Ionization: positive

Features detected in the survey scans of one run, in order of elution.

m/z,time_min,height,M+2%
357.259,15.48,5.3e1,-
425.365,15.48,4.9e1,-
429.306,15.48,4.2e1,-
628.460,15.48,3.7e1,-
174.966,15.48,3.4e1,-
620.585,15.49,1.0e2,-
335.275,15.49,9.2e1,-
396.326,15.49,7.9e1,-
621.586,15.49,6.7e1,-
589.529,15.49,6.6e1,-
652.644,15.49,5.3e1,-
474.390,15.49,5.1e1,-
644.459,15.49,4.6e1,-
472.471,15.49,4.1e1,-
429.314,15.49,4.1e1,-
752.476,15.49,3.5e1,-
523.487,15.50,1.2e2,-
558.482,15.50,1.1e2,-
530.454,15.50,1.0e2,-
519.454,15.50,8.8e1,-
468.365,15.50,7.1e1,-
567.540,15.50,6.2e1,-
473.354,15.50,5.6e1,-
391.285,15.50,5.5e1,-
513.508,15.50,5.2e1,-
514.522,15.50,4.3e1,-
625.617,15.50,3.7e1,-
313.897,15.50,3.5e1,-
575.384,15.50,3.5e1,-
497.358,15.50,3.4e1,-
594.569,15.51,1.1e2,-
589.517,15.51,7.9e1,-
424.353,15.51,7.7e1,-
475.379,15.51,5.4e1,-
500.398,15.51,4.4e1,-
302.894,15.51,4.2e1,-
467.337,15.51,3.6e1,-
553.435,15.51,3.4e1,-
470.450,15.52,9.4e1,-
497.473,15.52,9.2e1,-
